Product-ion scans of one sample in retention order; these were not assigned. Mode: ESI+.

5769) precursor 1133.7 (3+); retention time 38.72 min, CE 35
mz = np.array([931.5,1424.3,1071.4,1749.7,797.1,1122.6,987.8,1537.2,1114.8,813.4,922.7,1023.8,1169.0,975.3,989.0,825.5,1116.3,906.7,630.8,1087.7,1115.6])
intensity = np.array([100,98,80,48,42,41,39,35,30,24,24,20,20,19,15,15,14,10,9,6,5])

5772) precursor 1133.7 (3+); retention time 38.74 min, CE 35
mz = np.array([797.3,826.0,932.0,988.4,753.8,1023.8,1080.4,1750.7,1807.6,1081.3,875.2,1024.6,798.1,1651.6,1424.4,1173.2,1538.4,1425.5,1116.0,1241.3,1806.5,1056.4,1353.3,1894.4,1240.2,1172.5,1749.8,1385.8])
intensity = np.array([100,57,51,50,39,34,33,28,28,27,27,25,25,23,21,20,20,19,18,18,17,17,17,16,16,16,15,15])

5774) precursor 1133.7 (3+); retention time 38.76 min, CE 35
mz = np.array([797.3,825.8,988.3,753.8,932.0,1023.8,1080.2,1749.6,1080.9,1424.5,1024.5,1240.3,1807.6,1172.7,1650.7,875.3,1806.7,1750.7,1353.3,1115.9,1651.6,798.2,1893.7,1425.5,1537.5,1169.3,1538.4,1241.4])
intensity = np.array([100,56,52,42,40,35,27,26,26,25,24,23,23,23,21,21,21,18,18,18,18,17,13,13,13,13,12,12])

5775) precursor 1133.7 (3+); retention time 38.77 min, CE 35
mz = np.array([797.2,825.8,1080.4,988.4,753.7,931.8,1750.6,1424.4,1116.0,1172.6,1240.3,1353.3,1650.5,1023.5,1807.5,1024.2,1749.6,1806.6,1651.6,1425.5,875.3,1538.4,1894.8,1293.3,1385.3,1056.5,1241.4,1169.2])
intensity = np.array([100,56,50,49,44,31,29,29,25,25,25,23,23,22,21,21,20,19,18,17,16,15,15,14,14,13,13,13])

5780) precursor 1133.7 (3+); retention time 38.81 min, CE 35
mz = np.array([797.8,797.1,988.3,1024.4,753.8,1080.4,931.8,826.2,825.6,1807.6,875.4,1749.6,1424.4,1806.5,1240.3,1750.7,1651.6,1116.0,1172.3,1081.4,1650.6,1537.6,1353.3,1023.5,1173.2,1354.4,1538.6,1893.9])
intensity = np.array([100,90,62,56,55,53,53,46,43,38,34,32,31,30,30,26,26,25,25,24,24,22,22,21,19,19,19,18])

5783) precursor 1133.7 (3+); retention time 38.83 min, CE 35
mz = np.array([1090.5,1169.0,797.2,1320.0,1080.4,1023.6,1353.8,825.4,1424.2,1749.6,1650.7,1056.4,1071.4,753.4,875.4,1240.3,931.9,1807.2,743.7,701.3,909.8,882.3,1806.0,1117.1,826.3,935.1,1115.3])
intensity = np.array([100,67,61,59,59,58,48,44,35,35,34,32,31,28,27,26,26,25,25,20,20,17,16,13,11,10,10])

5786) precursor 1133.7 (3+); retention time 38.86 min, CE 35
mz = np.array([797.3,825.8,1080.5,932.2,1024.3,988.8,875.3,1806.8,753.6,1650.6,988.1,1749.6,1173.0,754.3,1750.7,1651.6,1115.9,1023.6,1424.5,1537.5,798.3,1240.4,931.5,1353.3,1893.6,1354.3,1241.3,1538.5])
intensity = np.array([100,60,47,34,33,31,28,27,26,25,25,23,23,22,22,21,21,20,20,19,19,18,17,17,16,16,15,14])

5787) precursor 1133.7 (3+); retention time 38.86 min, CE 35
mz = np.array([797.2,753.7,1080.7,931.8,825.6,1023.7,988.2,1807.5,826.3,1806.5,1240.3,1115.9,1750.6,875.3,1424.4,988.8,1293.3,1749.8,1080.1,1353.4,1056.3,1173.0,1651.0,1425.4,816.6,1651.7,1241.3,1354.4])
intensity = np.array([100,39,38,36,35,33,30,28,28,25,23,23,20,20,18,17,17,16,15,15,15,14,13,13,13,12,12,12])

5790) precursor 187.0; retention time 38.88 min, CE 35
mz = np.array([146.0,115.0,125.1,143.1,97.0,129.0,163.9])
intensity = np.array([100,27,24,21,14,8,6])

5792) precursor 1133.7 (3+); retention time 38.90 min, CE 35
mz = np.array([797.3,988.8,931.9,826.3,1024.4,1806.5,754.1,1080.9,1080.2,1807.6,1240.3,825.5,798.3,1749.6,1116.1,1023.6,1353.4,1650.6,1424.6,875.3,753.5,1750.7,1056.4,1651.7,988.0,1537.4,1169.4,1425.5])
intensity = np.array([100,43,41,37,35,29,28,28,26,24,24,23,23,22,21,21,19,19,17,17,17,17,17,16,15,15,15,14])

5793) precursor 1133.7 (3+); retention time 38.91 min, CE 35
mz = np.array([797.2,825.8,1023.8,931.8,1080.4,753.6,1650.4,988.1,1172.6,1116.0,1424.4,1750.7,988.9,875.2,1651.5,1240.3,1328.7,1806.4,1537.5,1749.6,1807.7,1056.3,1353.4,1894.9,1354.5,1241.3,1807.0,798.1])
intensity = np.array([100,55,45,40,39,35,31,27,25,25,24,24,23,22,21,21,21,20,19,19,17,17,14,14,13,12,11,11])

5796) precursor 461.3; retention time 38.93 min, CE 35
mz = np.array([193.0,207.0,191.1,209.2,224.9,210.9,177.1,443.2,233.8,195.1])
intensity = np.array([100,84,19,19,12,6,4,3,3,2])

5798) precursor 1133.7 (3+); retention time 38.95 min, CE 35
mz = np.array([797.3,825.8,1023.9,988.3,931.8,1081.0,1750.6,1749.6,1650.6,875.3,1172.8,753.5,1806.5,1424.5,1353.4,754.2,1080.2,798.2,1024.9,1651.6,1240.4,1056.4,1807.3,1115.9,1893.6,989.3,1894.7,1807.9])
intensity = np.array([100,49,43,37,31,31,23,22,22,22,22,22,22,21,21,20,19,19,17,16,16,16,16,15,14,14,13,12])

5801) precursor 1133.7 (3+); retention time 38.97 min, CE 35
mz = np.array([797.1,1115.3,1080.2,1269.8,1169.3,1750.1,1056.6,825.6,1805.9,1650.4,631.2,1499.0,532.1,402.9,1748.9,1172.0,1893.4,1806.6,725.0,1106.9,1118.4,866.3,699.3,815.3,591.5,1651.1,988.3])
intensity = np.array([100,74,55,35,32,31,24,22,22,19,18,18,17,17,17,17,16,16,15,13,12,8,8,8,8,5,4])

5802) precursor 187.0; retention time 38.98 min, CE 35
mz = np.array([145.9,143.0,115.0,125.0,97.0,129.0,163.9,177.3])
intensity = np.array([100,26,26,23,16,10,7,3])

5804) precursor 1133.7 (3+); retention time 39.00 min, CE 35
mz = np.array([797.0,988.4,797.6,826.2,753.7,1023.9,1424.5,1806.5,825.5,1080.9,1080.2,931.6,875.2,798.3,1749.8,1807.5,1750.7,932.3,1173.0,1240.3,1651.6,1353.4,1537.4,1650.7,1056.4,1538.4,1024.8,1893.6])
intensity = np.array([100,95,93,85,80,71,57,56,55,51,49,46,45,42,41,41,39,39,39,37,36,34,32,31,30,30,29,28])

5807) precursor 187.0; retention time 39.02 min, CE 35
mz = np.array([146.0,115.1,125.0,143.1,97.0,164.0,129.0,142.5,88.0,187.0,138.0,169.2])
intensity = np.array([100,31,24,20,15,8,8,6,3,3,2,2])

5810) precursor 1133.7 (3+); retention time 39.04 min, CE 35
mz = np.array([797.8,797.0,826.2,988.8,1080.5,1023.8,931.8,1806.6,825.5,1749.6,1750.7,988.2,753.5,754.3,1424.4,1024.7,1115.9,1650.5,875.3,1240.4,1893.8,1807.6,1354.4,1353.4,1537.5,1651.6,1808.5,1056.4])
intensity = np.array([100,83,58,49,47,46,43,42,38,37,35,34,33,33,33,30,29,29,26,26,24,23,23,23,22,22,20,20])

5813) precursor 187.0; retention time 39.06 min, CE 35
mz = np.array([145.9,115.0,125.0,143.1,97.0,129.0,163.9,142.4,88.2,177.3,169.2,138.0])
intensity = np.array([100,32,24,21,16,9,7,5,3,3,2,2])

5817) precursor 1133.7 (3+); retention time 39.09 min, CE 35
mz = np.array([1749.5,797.1,753.6,875.0,1023.7,825.4,1537.3,1240.1,988.2,1080.1,931.5,1169.6,1806.8,1115.6,1353.3,1893.7,1650.6,816.4,1424.3,1106.9,1385.0,1240.9,1172.3,1056.7,922.5,1025.2,1499.0,1807.5])
intensity = np.array([100,99,62,60,58,55,53,53,53,52,48,45,44,43,41,30,30,29,23,21,21,20,20,20,18,15,15,13])

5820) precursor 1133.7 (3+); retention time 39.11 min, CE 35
mz = np.array([797.0,988.3,825.7,753.8,1023.9,797.6,931.9,1806.4,1080.7,1807.6,1172.2,1537.4,1116.0,1894.8,1241.4,1353.3,1750.4,1173.0,1650.9,1425.6,1080.1,1749.7,1538.4,1424.6,1056.4,1240.3,1169.4,1893.6])
intensity = np.array([100,98,97,94,86,78,59,57,51,50,44,41,39,33,33,33,32,32,32,31,31,31,30,29,29,28,27,27])

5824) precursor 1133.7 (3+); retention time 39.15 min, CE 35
mz = np.array([797.0,1023.6,988.1,1424.3,1650.5,825.6,1806.7,1240.3,1353.4,875.1,1749.5,753.5,1537.5,931.7,1433.9,1893.5,1172.4,797.7,631.3,1056.4,1498.6,1080.2,1384.5,816.6,1169.1,532.2,1385.7,1425.3])
intensity = np.array([100,88,82,62,60,57,56,47,45,45,42,38,35,30,30,28,21,19,18,18,17,17,16,14,13,13,11,11])

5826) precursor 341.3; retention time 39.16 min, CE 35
mz = np.array([325.3,324.7,307.2])
intensity = np.array([100,22,4])

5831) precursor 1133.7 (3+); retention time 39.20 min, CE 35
mz = np.array([797.1,988.1,825.6,1749.6,1115.5,931.7,1056.5,753.5,1537.5,1240.4,1023.7,1353.6,1172.5,1806.4,1650.5,1116.3,1080.2,1499.1,1228.8,1424.3,1515.9,1893.5,866.2,630.8,1328.3,1807.1,1519.8,819.1])
intensity = np.array([100,62,52,46,38,36,32,29,28,27,26,23,23,21,16,15,15,14,13,12,11,10,9,9,8,8,8,8])

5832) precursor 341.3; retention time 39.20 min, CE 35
mz = np.array([325.2,307.3])
intensity = np.array([100,3])

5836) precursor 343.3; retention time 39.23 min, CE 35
mz = np.array([325.3,324.5,307.3])
intensity = np.array([100,13,5])

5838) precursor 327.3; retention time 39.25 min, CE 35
mz = np.array([309.2,251.0,249.3,213.1,227.1,143.2,129.2,327.2,291.4,169.1,175.0,235.1,123.1,199.3])
intensity = np.array([100,9,8,6,5,4,3,3,3,3,3,2,2,2])

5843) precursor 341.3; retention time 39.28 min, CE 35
mz = np.array([325.2,307.2])
intensity = np.array([100,4])

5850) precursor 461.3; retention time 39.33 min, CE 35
mz = np.array([193.1,207.0,209.1,191.0,225.1,443.3,211.1,177.0,233.8])
intensity = np.array([100,73,21,15,10,5,4,4,3])

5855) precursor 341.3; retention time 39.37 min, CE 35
mz = np.array([325.3,324.4,307.2])
intensity = np.array([100,11,5])

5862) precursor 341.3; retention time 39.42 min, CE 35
mz = np.array([325.2,307.3])
intensity = np.array([100,5])

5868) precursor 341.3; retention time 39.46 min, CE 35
mz = np.array([325.1,307.2])
intensity = np.array([100,5])

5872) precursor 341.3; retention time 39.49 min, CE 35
mz = np.array([325.2,307.2])
intensity = np.array([100,5])

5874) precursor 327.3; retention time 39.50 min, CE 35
mz = np.array([309.1,249.3,213.1,227.2,281.2,143.1,199.1,251.0,111.2,291.4,129.1,248.6])
intensity = np.array([100,6,5,5,4,4,3,3,3,3,3,2])

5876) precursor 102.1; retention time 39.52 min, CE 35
mz = np.array([60.1,81.6,90.4])
intensity = np.array([100,71,22])

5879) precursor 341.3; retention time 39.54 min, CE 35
mz = np.array([325.3,324.4,307.2])
intensity = np.array([100,14,4])

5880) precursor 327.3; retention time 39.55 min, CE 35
mz = np.array([309.2,249.3,291.2,227.2,213.1,251.0,129.1,327.0,155.2,281.2,248.6,143.1])
intensity = np.array([100,7,5,5,5,4,4,3,3,2,2,2])

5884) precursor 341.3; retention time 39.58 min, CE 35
mz = np.array([325.3,324.4,307.2])
intensity = np.array([100,10,6])

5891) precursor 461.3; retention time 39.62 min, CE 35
mz = np.array([193.0,207.0,209.1,191.1,225.0,211.0,177.0,195.2,443.2])
intensity = np.array([100,76,19,16,15,4,3,3,2])

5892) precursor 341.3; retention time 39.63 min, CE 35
mz = np.array([325.3,324.5,307.2])
intensity = np.array([100,13,5])

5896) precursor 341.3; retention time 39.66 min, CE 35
mz = np.array([325.3,324.4,307.2])
intensity = np.array([100,9,3])

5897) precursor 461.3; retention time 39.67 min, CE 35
mz = np.array([193.1,207.1,209.1,191.1,225.1,211.1,177.0,442.7,443.4])
intensity = np.array([100,88,21,18,13,6,4,3,3])

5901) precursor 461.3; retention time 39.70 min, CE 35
mz = np.array([193.0,207.0,209.0,191.1,225.0,211.0,177.1,443.0,420.0,133.2])
intensity = np.array([100,73,19,18,12,5,4,3,3,2])

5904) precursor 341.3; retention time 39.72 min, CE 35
mz = np.array([325.2,307.2])
intensity = np.array([100,4])

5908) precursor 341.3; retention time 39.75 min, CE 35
mz = np.array([325.2,324.5,307.2,247.1])
intensity = np.array([100,12,4,2])

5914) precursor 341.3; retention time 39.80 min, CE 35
mz = np.array([325.2,307.3])
intensity = np.array([100,3])

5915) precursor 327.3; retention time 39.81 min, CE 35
mz = np.array([309.2,249.2,227.1,213.2,129.0,291.2,281.2,111.0,155.1,143.1,251.0,97.2,157.2])
intensity = np.array([100,9,5,4,4,4,4,3,3,3,2,2,2])

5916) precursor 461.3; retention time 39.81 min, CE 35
mz = np.array([193.1,207.1,209.0,191.0,225.0,211.1,195.2,177.0])
intensity = np.array([100,85,20,16,11,5,2,2])

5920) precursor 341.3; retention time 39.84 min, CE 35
mz = np.array([325.2,307.3])
intensity = np.array([100,4])

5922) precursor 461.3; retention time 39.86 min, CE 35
mz = np.array([193.1,207.1,209.1,191.1,225.0,211.0,443.1,177.0,248.1])
intensity = np.array([100,72,17,15,15,6,2,2,2])

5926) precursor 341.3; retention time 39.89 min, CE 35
mz = np.array([325.2,307.3])
intensity = np.array([100,4])

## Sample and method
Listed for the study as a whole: Physcomitrium patens, blank sample
Acquired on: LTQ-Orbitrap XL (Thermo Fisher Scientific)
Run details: organism: Physcomitrium patens; strain: Gransden; treatment: control
Project: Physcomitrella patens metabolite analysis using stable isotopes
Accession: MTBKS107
